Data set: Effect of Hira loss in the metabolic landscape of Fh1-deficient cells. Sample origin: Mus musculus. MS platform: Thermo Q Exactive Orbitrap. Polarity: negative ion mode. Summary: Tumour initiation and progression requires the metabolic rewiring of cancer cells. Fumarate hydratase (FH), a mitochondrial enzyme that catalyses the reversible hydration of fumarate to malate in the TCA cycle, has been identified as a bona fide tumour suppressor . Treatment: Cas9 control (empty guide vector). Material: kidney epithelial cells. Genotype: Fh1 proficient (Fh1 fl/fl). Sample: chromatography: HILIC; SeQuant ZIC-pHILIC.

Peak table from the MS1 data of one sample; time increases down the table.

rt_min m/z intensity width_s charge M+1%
12.42 80.965 3.4e5 36 - -
12.42 234.969 1.3e5 56 - -
12.42 140.011 9.2e4 44 - -
12.44 141.003 1.2e5 49 - -
12.46 136.992 7.1e5 60 - -
12.46 198.894 1.5e5 57 - -
12.46 370.991 8.3e4 7 - -
12.48 184.002 7.9e5 12 - -
12.48 273.013 2.5e5 9 - -
12.48 273.004 2.3e5 8 - -
12.48 98.967 1.7e5 92 - -
12.48 281.979 1.3e5 9 - -
12.48 130.096 8.9e4 278 - -
12.48 219.164 8.4e4 8 - -
12.50 197.895 5.9e5 57 - -
12.50 178.885 5.0e5 58 - -
12.50 80.965 3.1e5 7 - -
12.50 194.901 2.6e5 57 - -
12.50 362.052 1.6e5 13 - -
12.52 93.035 1.0e6 8 - -
12.52 129.033 4.0e5 52 - -
12.52 179.885 8.6e4 10 - -
12.54 536.070 1.7e5 8 - -
12.54 137.025 1.0e5 30 - -
12.54 96.977 9.7e4 9 - -
12.56 425.082 7.8e5 10 1 15
12.58 195.051 8.8e4 34 - -
12.58 523.059 8.5e4 8 - -
12.59 500.974 2.7e5 17 - -
12.59 319.044 2.4e5 13 - -
12.59 172.001 9.9e4 48 - -
12.63 454.977 2.0e5 9 - -
12.63 158.926 1.7e5 5 - -
12.63 118.999 1.3e5 10 - -
12.65 426.023 8.0e5 23 1 11
12.65 356.990 6.1e5 12 - -
12.65 80.965 2.9e5 12 - -
12.67 154.975 1.3e5 7 - -
12.67 317.099 1.3e5 8 - -
12.67 506.005 1.1e5 23 - -
12.69 168.981 1.2e6 10 1 4
12.69 219.563 7.6e5 8 2 15
12.69 440.133 5.8e5 8 1 24
12.69 527.958 5.4e5 20 1 23
12.69 149.009 2.1e5 10 - -
12.69 263.476 1.8e5 17 - -
12.71 603.967 4.0e5 21 1 16
12.71 126.499 1.1e5 19 - -
12.73 282.963 3.3e5 8 - -
12.73 158.926 1.5e5 5 - -
12.73 382.551 9.3e4 7 - -
12.73 461.161 8.5e4 30 - -
12.75 325.001 1.8e5 9 - -
12.75 205.036 1.4e5 10 - -
12.75 284.912 1.2e5 9 - -
12.75 166.975 9.4e4 12 - -
12.77 625.949 1.6e5 22 - -
12.77 343.068 1.5e5 52 - -
12.79 303.084 9.9e5 8 1 11
12.79 401.051 7.1e5 8 1 14
12.79 742.070 1.4e5 12 - -
12.79 172.993 1.1e5 59 - -
12.81 723.925 9.4e4 21 - -
12.83 93.035 1.0e6 5 1 9
12.83 125.900 1.4e5 15 - -
12.87 249.150 1.2e5 273 - -
12.87 96.977 1.1e5 9 - -
12.89 191.020 9.3e5 56 1 7
12.89 200.987 1.4e5 57 - -
12.91 129.092 8.5e5 6 - -
12.91 611.146 3.1e5 20 1 28
12.91 305.069 2.3e5 11 - -
12.92 187.025 1.4e5 13 - -
12.92 373.210 9.6e4 7 - -
12.94 134.047 1.4e5 115 - -
12.94 96.973 1.3e5 20 - -
12.96 93.035 1.0e6 14 - -
12.96 80.965 2.7e5 16 - -
12.96 394.847 1.7e5 31 - -
12.96 96.977 1.1e5 12 - -
12.96 352.891 1.0e5 21 - -
12.98 88.988 1.2e6 5 - -
12.98 289.068 6.5e5 8 1 11
12.98 387.036 4.9e5 9 - -
12.98 402.012 3.7e5 17 - -
12.98 271.058 1.7e5 8 - -
12.98 387.046 1.7e5 7 - -
12.98 354.839 1.2e5 22 - -
13.02 314.881 2.9e5 18 - -
13.02 186.965 1.4e5 8 - -
13.02 219.165 9.5e4 19 - -
13.04 588.076 3.4e5 9 1 13
13.04 274.873 2.9e5 24 - -
13.04 243.018 1.2e5 7 - -
13.04 228.921 9.6e4 7 - -
13.04 252.925 9.6e4 29 - -
13.06 177.092 9.0e4 134 - -
13.08 138.020 7.8e5 40 - -
13.08 236.975 1.3e5 12 - -
13.08 292.915 9.1e4 23 - -
13.10 254.904 1.1e6 27 - -
13.10 196.886 6.1e5 27 - -
13.10 153.067 1.9e5 14 - -
13.10 264.743 8.9e4 91 - -
13.12 272.915 3.1e5 26 - -
13.12 252.915 2.4e5 51 - -
13.12 236.894 1.6e5 22 - -
13.12 275.089 1.5e5 7 - -
13.12 332.882 1.2e5 32 - -
13.12 197.886 9.2e4 21 - -
13.14 371.539 9.9e5 9 2 26
13.14 195.927 6.8e5 10 - -
13.14 85.029 5.9e5 28 - -
13.14 744.086 4.3e5 9 1 24
13.14 353.005 2.7e5 8 - -
13.14 216.919 1.8e5 12 - -
13.14 334.871 1.4e5 12 - -
13.14 125.900 1.3e5 20 - -
13.16 176.917 7.0e5 10 - -
13.16 216.910 3.2e5 8 - -
13.16 97.960 1.8e5 13 - -
13.16 118.942 1.4e5 8 - -
13.16 79.956 9.6e4 10 - -
13.18 131.035 3.4e5 288 - -
13.18 308.049 1.8e5 10 - -
13.18 96.963 1.1e5 12 - -
13.18 227.202 9.7e4 208 - -
13.18 198.928 8.6e4 8 - -
13.20 176.927 9.7e5 8 - -
13.20 129.033 3.9e5 134 - -
13.20 80.965 2.2e5 5 - -
13.20 266.901 2.0e5 9 - -
13.20 314.897 1.5e5 13 - -
13.20 96.957 1.5e5 9 - -
13.20 74.991 1.4e5 276 - -
13.20 175.937 1.1e5 22 - -
13.22 261.073 1.1e6 9 1 10
13.22 465.983 9.9e4 15 - -
13.24 125.900 1.3e5 8 - -
13.25 247.058 4.0e5 8 - -
13.25 229.047 1.6e5 8 - -
13.27 412.883 2.4e5 58 - -
13.27 352.959 1.9e5 7 - -
13.27 350.892 9.8e4 40 - -
13.29 244.998 2.7e5 9 - -
13.29 294.863 9.7e4 23 - -
13.33 154.966 9.2e5 12 - -
13.33 314.871 9.0e4 35 - -
13.35 282.954 8.8e5 30 - -
13.35 314.906 3.0e5 98 - -
13.35 270.926 1.4e5 93 - -
13.35 219.164 8.7e4 20 - -
13.39 125.900 1.2e5 25 - -
13.41 284.912 9.0e4 32 - -
13.47 290.968 2.2e5 8 - -
13.47 388.935 1.3e5 7 - -
13.47 580.940 1.2e5 20 - -
13.51 138.020 7.8e5 25 - -
13.53 604.072 1.3e5 9 - -
13.53 251.962 8.5e4 19 - -
13.55 442.018 1.8e5 25 - -
13.55 189.041 1.4e5 15 - -
13.55 602.923 1.1e5 22 - -
13.57 219.171 2.0e5 19 - -
13.57 236.984 1.8e5 75 - -
13.57 504.930 1.6e5 23 1 23
13.57 195.992 1.1e5 29 - -
13.57 406.035 8.4e4 69 - -
13.59 80.965 3.2e5 113 - -
13.59 175.025 1.4e5 11 - -
13.61 93.035 1.1e6 32 - -
13.61 292.924 7.5e5 50 - -
13.61 110.025 2.4e5 278 - -
13.61 141.003 1.1e5 92 - -
13.63 354.839 1.7e5 29 - -
13.63 172.993 1.2e5 174 - -
13.63 414.847 1.0e5 37 - -
13.63 219.165 9.5e4 96 - -
13.64 87.009 3.7e5 53 - -
13.64 282.963 1.4e5 43 - -
13.70 136.992 5.7e5 101 - -
13.70 394.847 2.2e5 48 1 16
13.70 189.004 1.4e5 19 - -
13.72 334.880 6.8e5 50 - -
13.72 265.149 2.6e5 82 - -
13.72 263.041 1.0e5 9 - -
13.74 205.036 3.3e5 21 - -
13.74 363.126 1.1e5 43 - -
13.74 125.900 9.3e4 12 - -
13.76 96.971 1.2e5 8 - -
13.78 184.986 9.1e5 78 - -
13.78 296.870 1.2e5 65 - -
13.78 352.891 1.1e5 55 - -
13.82 116.983 1.4e5 48 - -
13.84 161.009 1.2e5 9 - -
13.86 93.035 9.9e5 9 - -
13.86 117.019 5.3e5 21 - -
13.88 78.959 1.0e6 12 - -
13.90 111.009 4.7e5 8 - -
13.92 422.089 1.1e5 9 - -
